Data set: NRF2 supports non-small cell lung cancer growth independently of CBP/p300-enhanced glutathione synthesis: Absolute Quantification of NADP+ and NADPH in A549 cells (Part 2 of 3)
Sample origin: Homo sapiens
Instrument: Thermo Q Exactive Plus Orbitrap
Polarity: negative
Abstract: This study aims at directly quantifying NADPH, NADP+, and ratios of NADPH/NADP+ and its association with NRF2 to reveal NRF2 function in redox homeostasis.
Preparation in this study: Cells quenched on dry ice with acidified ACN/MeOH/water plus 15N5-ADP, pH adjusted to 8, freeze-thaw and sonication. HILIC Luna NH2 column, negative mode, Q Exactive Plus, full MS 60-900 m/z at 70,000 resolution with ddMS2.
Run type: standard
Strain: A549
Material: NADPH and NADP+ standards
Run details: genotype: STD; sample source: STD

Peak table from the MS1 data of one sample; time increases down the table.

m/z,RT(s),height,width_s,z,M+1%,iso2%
99.007,629,2.0e5,2,-,-,-
61.988,629,9.8e5,9,-,-,-
141.012,629,3.0e5,7,-,-,-
73.030,630,4.5e5,3,-,-,-
216.979,630,2.7e4,7,-,-,-
516.935,630,2.7e4,8,-,-,-
216.982,631,4.3e4,11,-,-,-
172.967,631,5.6e4,4,-,-,-
155.947,632,1.5e6,9,-,-,-
175.043,632,9.7e5,7,-,-,-
359.015,632,7.9e4,348,-,-,-
172.965,632,6.2e4,12,-,-,-
173.962,632,3.0e4,15,-,-,-
141.013,632,3.1e5,7,-,-,-
76.970,633,2.9e5,3,-,-,-
99.007,634,2.3e5,8,-,-,-
217.034,634,3.1e4,2,-,-,-
73.030,634,4.1e5,1,-,-,-
132.982,635,4.5e5,5,-,-,-
143.021,635,2.9e5,4,-,-,-
141.028,635,3.6e4,8,-,-,-
217.027,635,3.3e4,8,-,-,-
155.951,635,3.3e4,1,-,-,-
172.950,635,7.1e4,5,-,-,-
73.030,636,4.2e5,5,-,-,-
94.981,636,1.1e6,4,-,-,-
141.005,636,4.3e4,4,-,-,-
703.005,637,2.6e4,5,-,-,-
175.043,637,9.3e5,2,-,-,-
143.021,637,3.1e5,4,-,-,-
217.034,638,2.6e4,4,-,-,-
155.947,638,1.4e6,2,-,-,-
73.030,639,4.0e5,4,-,-,-
299.013,639,3.3e4,3,-,-,-
172.966,639,5.8e4,12,-,-,-
156.944,640,9.7e5,4,-,-,-
94.981,640,1.0e6,3,-,-,-
175.043,640,9.6e5,4,-,-,-
132.982,640,4.5e5,1,-,-,-
141.012,640,3.1e5,11,-,-,-
154.941,640,1.2e5,18,-,-,-
143.021,642,3.0e5,10,-,-,-
141.012,642,3.0e5,6,-,-,-
76.970,642,2.9e5,4,-,-,-
132.982,643,4.5e5,4,-,-,-
141.023,643,2.7e5,109,-,-,-
172.966,643,6.3e4,8,-,-,-
216.978,643,2.6e4,12,-,-,-
83.025,643,2.2e5,27,-,-,-
73.030,644,3.9e5,2,-,-,-
217.027,644,3.1e4,11,-,-,-
156.944,644,9.9e5,4,-,-,-
155.947,644,1.5e6,2,-,-,-
175.043,646,9.4e5,5,-,-,-
216.973,646,3.1e4,9,-,-,-
202.030,646,2.9e4,3,-,-,-
156.944,646,1.0e6,5,-,-,-
73.030,646,3.9e5,2,-,-,-
76.970,646,3.3e5,3,-,-,-
116.929,646,2.6e5,5,-,-,-
172.950,646,7.4e4,12,-,-,-
141.012,646,3.1e5,10,-,-,-
365.556,646,6.1e4,30,2,32,-
141.013,647,2.8e5,3,-,-,-
89.025,647,1.4e5,4,-,-,-
172.952,648,8.2e4,7,-,-,-
216.980,648,3.3e4,8,-,-,-
61.988,649,1.0e6,5,-,-,-
155.952,649,2.6e4,7,-,-,-
94.981,649,1.0e6,3,-,-,-
73.030,649,4.2e5,3,-,-,-
76.970,649,2.9e5,1,-,-,-
141.023,649,2.6e5,7,-,-,-
217.023,649,4.1e4,13,-,-,-
175.043,650,9.5e5,3,-,-,-
132.982,650,4.6e5,4,-,-,-
202.030,650,3.7e4,2,-,-,-
76.970,651,2.9e5,2,-,-,-
116.929,651,2.3e5,7,-,-,-
94.981,651,1.1e6,2,-,-,-
73.030,651,4.4e5,9,-,-,-
172.966,652,6.8e4,6,-,-,-
172.951,652,8.2e4,20,-,-,-
141.013,652,2.7e5,4,-,-,-
216.986,652,6.4e4,61,-,-,-
61.021,653,7.3e4,2,-,-,-
141.012,653,3.1e5,7,-,-,-
76.970,654,3.2e5,3,-,-,-
132.982,654,4.3e5,1,-,-,-
61.988,655,9.8e5,2,-,-,-
141.033,655,3.0e4,3,-,-,-
94.981,655,1.1e6,3,-,-,-
132.982,655,4.3e5,4,-,-,-
216.982,656,3.9e4,9,-,-,-
173.962,656,3.2e4,8,-,-,-
73.030,656,4.2e5,4,-,-,-
172.967,657,5.8e4,3,-,-,-
217.024,657,3.8e4,14,-,-,-
216.970,657,2.9e4,3,-,-,-
94.981,657,1.1e6,8,-,-,-
141.012,657,2.9e5,8,-,-,-
141.013,657,2.9e5,4,-,-,-
99.007,658,2.0e5,2,-,-,-
243.033,658,4.4e4,10,-,-,-
216.986,658,6.4e4,19,-,-,-
217.036,658,2.6e4,5,-,-,-
172.966,659,6.4e4,8,-,-,-
156.944,659,1.1e6,8,-,-,-
61.988,659,1.0e6,8,-,-,-
73.030,659,4.1e5,2,-,-,-
156.944,661,9.4e5,1,-,-,-
73.030,661,4.1e5,1,-,-,-
299.013,661,3.7e4,4,-,-,-
96.978,661,2.8e4,28,-,-,-
172.965,662,6.0e4,11,-,-,-
217.027,662,3.0e4,3,-,-,-
76.970,662,3.1e5,3,-,-,-
141.028,663,5.2e4,11,-,-,-
132.982,663,4.7e5,7,1,3,-
216.978,663,3.0e4,6,-,-,-
155.952,663,2.7e4,15,-,-,-
76.970,664,3.1e5,2,-,-,-
143.021,664,3.1e5,3,-,-,-
155.947,665,1.5e6,3,-,-,-
61.988,665,1.1e6,2,-,-,-
73.030,665,4.3e5,3,-,-,-
76.970,665,3.0e5,1,-,-,-
173.962,665,3.8e4,4,-,-,-
141.001,665,3.2e4,5,-,-,-
216.973,665,2.9e4,5,-,-,-
155.947,667,1.5e6,1,-,-,-
410.083,667,9.1e4,33,-,-,-
299.013,667,3.2e4,5,-,-,-
61.988,668,1.3e6,4,-,-,-
172.096,668,2.6e4,5,-,-,-
94.981,669,1.2e6,6,-,-,-
175.043,669,1.2e6,6,-,-,-
132.982,669,4.0e5,2,-,-,-
76.970,669,3.8e5,3,-,-,-
99.007,669,2.4e5,2,-,-,-
172.950,669,8.3e4,22,-,-,-
76.970,671,3.5e5,2,-,-,-
143.021,671,3.5e5,3,-,-,-
410.585,671,5.3e4,10,-,-,-
156.944,672,1.1e6,3,-,-,-
94.981,672,1.3e6,3,-,-,-
76.970,673,3.5e5,1,-,-,-
172.966,673,6.8e4,13,-,-,-
68.996,673,1.4e5,41,-,-,-
141.030,673,6.4e4,4,-,-,-
216.983,673,4.1e4,6,-,-,-
217.027,673,3.5e4,3,-,-,-
73.030,673,4.9e5,10,-,-,-
172.080,674,7.8e4,7,1,17,-
94.981,674,1.4e6,2,-,-,-
132.982,674,4.0e5,3,-,-,-
76.970,674,3.8e5,3,-,-,-
141.012,674,3.6e5,11,-,-,-
99.007,674,3.0e5,6,-,-,-
156.057,676,1.4e6,5,-,-,-
172.095,676,4.1e4,7,-,-,-
60.020,676,4.8e4,2,-,-,-
173.962,676,3.7e4,16,-,-,-
216.979,676,3.4e4,5,-,-,-
141.012,677,4.4e5,8,-,-,-
172.081,677,9.8e4,7,-,-,-
299.014,679,2.7e4,8,-,-,-
156.944,680,9.7e5,2,-,-,-
143.021,680,4.4e5,6,-,-,-
76.970,680,4.0e5,4,-,-,-
99.007,681,3.2e5,2,-,-,-
172.081,681,1.3e5,9,-,-,-
553.339,681,3.7e4,7,-,-,-
94.981,682,1.3e6,11,-,-,-
599.300,684,2.6e5,7,1,37,9
172.082,685,1.6e5,4,-,-,-
172.081,685,1.6e5,8,-,-,-
99.007,685,3.6e5,4,-,-,-
539.278,685,1.5e5,8,1,37,-
172.951,685,8.9e4,28,-,-,-
157.054,685,3.2e4,3,-,-,-
143.021,686,4.3e5,6,-,-,-
132.982,686,3.5e5,2,-,-,-
195.030,687,2.6e4,20,-,-,-
141.030,688,8.2e4,2,-,-,-
141.000,688,5.1e4,3,-,-,-
155.947,689,1.6e6,4,-,-,-
